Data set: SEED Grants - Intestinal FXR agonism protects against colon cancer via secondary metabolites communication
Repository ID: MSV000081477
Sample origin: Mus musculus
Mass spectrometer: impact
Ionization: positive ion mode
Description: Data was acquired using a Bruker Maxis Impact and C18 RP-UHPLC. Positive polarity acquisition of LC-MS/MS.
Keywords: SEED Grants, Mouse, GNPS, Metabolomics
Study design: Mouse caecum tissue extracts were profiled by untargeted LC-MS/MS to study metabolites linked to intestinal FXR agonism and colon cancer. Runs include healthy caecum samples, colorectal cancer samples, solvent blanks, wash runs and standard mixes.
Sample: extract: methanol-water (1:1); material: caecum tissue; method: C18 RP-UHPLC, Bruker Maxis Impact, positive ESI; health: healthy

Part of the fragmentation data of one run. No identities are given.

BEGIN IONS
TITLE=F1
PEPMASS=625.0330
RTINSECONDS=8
393.9708 4
455.9870 3
475.9932 3
477.9900 5
540.0055 14
541.0105 3
558.0158 5
622.0292 100
623.0318 34
END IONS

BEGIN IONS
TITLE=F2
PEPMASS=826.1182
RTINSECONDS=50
188.0698 30
189.0760 3
205.0975 8
540.0030 2
622.0302 100
623.0263 12
END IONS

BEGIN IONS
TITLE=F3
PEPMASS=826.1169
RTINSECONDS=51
146.0598 2
188.0691 28
189.0729 4
205.0946 8
540.0020 3
622.0295 100
623.0351 14
624.0389 3
END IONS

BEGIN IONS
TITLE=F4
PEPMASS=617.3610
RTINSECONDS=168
225.1169 10
239.1507 13
253.1641 25
399.2315 35
455.9750 13
477.9853 11
540.0092 23
555.3646 13
599.3537 10
617.3608 100
END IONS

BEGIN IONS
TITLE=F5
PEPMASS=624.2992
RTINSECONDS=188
331.9525 2
393.9696 3
455.9873 3
475.9947 3
477.9889 5
540.0062 13
558.0153 4
622.0289 100
END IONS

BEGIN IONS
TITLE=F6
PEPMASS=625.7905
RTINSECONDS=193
393.9713 4
476.9972 3
477.9942 3
478.9954 4
540.0087 6
541.0080 10
559.0173 3
622.0280 37
623.0321 100
624.0325 21
END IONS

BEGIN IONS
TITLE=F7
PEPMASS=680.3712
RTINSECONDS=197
129.1019 12
173.1273 17
174.1294 8
189.0855 8
201.1222 16
358.1617 10
477.9868 8
558.2679 8
622.0321 100
623.0312 12
END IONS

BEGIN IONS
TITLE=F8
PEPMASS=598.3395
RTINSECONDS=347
162.0553 100
163.0626 9
190.0490 62
208.0596 94
209.0623 10
255.2031 9
305.1586 8
355.2588 42
356.2687 15
555.2119 8
END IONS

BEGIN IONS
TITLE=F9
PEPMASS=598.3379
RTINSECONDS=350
140.0689 24
159.1150 7
162.0543 100
163.0581 14
171.1188 7
190.0478 44
191.0518 9
208.0586 83
355.2634 49
356.2693 19
END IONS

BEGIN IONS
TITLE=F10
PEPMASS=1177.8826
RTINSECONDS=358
339.2679 6
357.2781 100
358.2813 25
359.2845 3
375.2886 16
376.2918 4
767.5806 2
785.5904 13
786.5945 6
END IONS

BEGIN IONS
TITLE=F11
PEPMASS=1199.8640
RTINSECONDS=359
413.2653 7
415.2812 100
416.2847 25
417.2873 4
433.2920 27
434.2970 7
807.5731 18
808.5771 10
END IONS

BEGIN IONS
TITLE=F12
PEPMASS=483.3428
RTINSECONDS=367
86.0951 6
104.1090 8
125.0001 7
184.0714 100
185.0781 12
299.2573 34
300.0890 6
300.2491 6
481.3340 9
483.3409 95
END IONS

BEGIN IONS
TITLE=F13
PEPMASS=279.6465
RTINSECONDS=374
104.1063 19
124.9972 51
136.9278 18
172.9479 22
181.0263 40
184.0712 100
190.9622 44
198.9674 20
216.9765 42
240.0960 26
END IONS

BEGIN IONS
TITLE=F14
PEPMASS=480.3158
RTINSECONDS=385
118.9228 10
125.0004 12
173.0012 10
176.9909 18
184.0711 25
199.1509 11
325.2721 16
387.0714 14
441.2400 26
480.3206 100
END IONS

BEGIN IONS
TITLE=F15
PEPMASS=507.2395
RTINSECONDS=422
167.0202 13
190.9638 36
203.9711 11
246.9881 15
339.2843 16
433.2025 27
451.2103 100
452.2142 18
469.2236 32
507.2388 22
END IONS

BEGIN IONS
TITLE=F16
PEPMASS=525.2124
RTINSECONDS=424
155.0105 26
173.0196 24
184.0728 100
210.9329 28
226.9397 12
228.9382 24
264.9661 16
339.2924 19
341.3058 77
354.3024 13
END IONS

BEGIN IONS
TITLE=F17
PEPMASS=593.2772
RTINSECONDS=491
292.8604 3
460.2177 3
461.2409 4
506.2270 4
511.1570 3
533.2544 39
534.2619 7
561.2380 3
591.4651 7
593.2767 100
END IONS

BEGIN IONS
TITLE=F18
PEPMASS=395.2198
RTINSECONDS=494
148.9613 29
158.9917 27
170.9943 27
173.0106 32
174.9902 100
176.9837 30
177.0065 40
189.0051 93
191.0204 24
203.0223 36
END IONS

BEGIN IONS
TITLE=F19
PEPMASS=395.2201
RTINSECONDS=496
148.9603 24
158.9962 23
170.9938 27
173.0108 27
174.9881 89
176.9857 29
177.0034 24
189.0052 100
191.0007 36
203.0188 42
END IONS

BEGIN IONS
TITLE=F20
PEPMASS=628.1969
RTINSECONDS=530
223.0625 68
225.0430 51
285.0116 47
299.0606 90
303.0198 32
355.0682 100
356.0720 46
359.0310 26
371.0931 23
373.0820 24
END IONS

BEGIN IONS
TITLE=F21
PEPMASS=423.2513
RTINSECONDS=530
148.9604 39
153.0193 33
167.0384 37
170.9940 50
171.0315 30
174.9885 68
177.0052 60
181.0514 37
189.0044 100
203.0180 28
END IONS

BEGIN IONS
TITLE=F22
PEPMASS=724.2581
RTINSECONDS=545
284.8130 3
503.6782 2
627.1647 3
667.2078 7
669.2083 3
683.2317 100
684.2416 41
685.2366 43
686.2333 10
687.2294 4
END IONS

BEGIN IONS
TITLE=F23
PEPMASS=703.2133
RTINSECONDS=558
223.0641 52
225.0454 34
285.0121 28
299.0629 73
355.0692 100
356.0687 41
357.0658 27
359.0298 56
360.0299 26
429.0893 39
END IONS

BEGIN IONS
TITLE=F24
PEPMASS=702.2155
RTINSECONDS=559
223.0633 46
225.0427 33
285.0093 35
299.0641 59
341.0157 21
355.0693 100
356.0722 31
359.0264 47
371.1004 27
429.0887 30
END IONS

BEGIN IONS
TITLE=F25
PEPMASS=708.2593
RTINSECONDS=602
333.0765 5
651.2073 11
653.2040 6
667.2343 100
668.2405 23
668.7456 5
669.2326 46
670.2363 8
671.2220 7
685.2399 11
END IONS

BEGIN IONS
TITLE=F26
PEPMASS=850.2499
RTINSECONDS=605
223.0653 28
285.0108 32
299.0616 66
355.0687 100
356.0706 27
357.0651 17
359.0271 45
371.1020 38
429.0911 33
445.1209 17
END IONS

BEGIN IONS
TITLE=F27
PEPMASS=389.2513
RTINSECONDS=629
80.9460 5
162.0488 11
179.1039 5
205.0500 4
387.2355 13
387.2674 16
389.2520 100
END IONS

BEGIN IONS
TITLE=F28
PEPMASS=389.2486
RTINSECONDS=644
186.9938 5
208.0136 6
213.0291 5
302.0813 6
387.2345 18
389.2509 100
END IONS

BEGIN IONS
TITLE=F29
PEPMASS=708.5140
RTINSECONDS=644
439.2061 21
495.2637 89
496.2697 20
551.3288 97
552.3349 49
607.3889 100
608.3949 37
663.4487 72
664.4575 42
706.4755 27
END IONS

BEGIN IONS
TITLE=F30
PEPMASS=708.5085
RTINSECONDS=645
439.1999 11
495.2646 80
496.2686 29
551.3274 100
552.3292 26
607.3892 81
608.3911 32
663.4539 51
664.4569 24
706.1433 10
END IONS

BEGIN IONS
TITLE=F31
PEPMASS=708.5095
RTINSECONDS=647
439.2064 22
495.2671 100
496.2689 42
551.3252 73
552.3361 26
607.3910 80
608.3978 22
609.3947 7
663.4503 38
664.4544 23
END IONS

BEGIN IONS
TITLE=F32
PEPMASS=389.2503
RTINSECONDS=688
188.0267 6
201.0449 5
257.9692 7
283.0996 5
371.2130 6
387.2331 35
387.2713 10
389.2520 100
END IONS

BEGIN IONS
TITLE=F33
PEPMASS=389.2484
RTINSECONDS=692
109.0789 6
117.0568 5
162.0516 16
184.8778 5
199.0499 5
229.1063 4
315.2012 6
387.2375 27
389.2524 100
END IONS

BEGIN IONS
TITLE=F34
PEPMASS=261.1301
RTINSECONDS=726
110.0620 7
135.1003 6
147.0755 6
149.0618 13
160.0764 8
164.1091 6
178.1198 7
201.1345 12
220.1714 8
261.1302 100
END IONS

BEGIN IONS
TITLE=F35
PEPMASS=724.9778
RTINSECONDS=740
582.0196 8
602.0154 7
681.9576 9
683.9534 18
685.9507 10
701.9598 100
702.9673 16
703.9591 36
711.9521 17
724.9792 7
END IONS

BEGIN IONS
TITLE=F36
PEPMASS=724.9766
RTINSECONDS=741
582.0178 10
602.0260 6
681.9576 13
683.9518 21
685.9460 9
701.9606 100
702.9680 13
703.9600 46
711.9536 14
713.9598 7
END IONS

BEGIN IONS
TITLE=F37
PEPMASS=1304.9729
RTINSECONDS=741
683.9509 17
684.9572 2
685.9542 8
701.9616 100
702.9623 16
703.9587 39
704.9660 3
711.9535 12
713.9638 4
1304.9653 17
END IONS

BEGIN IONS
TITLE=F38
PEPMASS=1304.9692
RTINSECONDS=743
683.9525 22
685.9526 7
686.9628 3
701.9603 100
702.9655 16
703.9619 41
704.9603 5
711.9611 12
713.9579 5
1304.9706 21
END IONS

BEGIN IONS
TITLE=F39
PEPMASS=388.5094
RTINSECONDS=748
115.9573 54
131.9739 28
133.9695 100
151.9790 73
212.9135 18
247.9303 32
254.9246 18
271.9357 19
311.9456 15
331.9587 28
END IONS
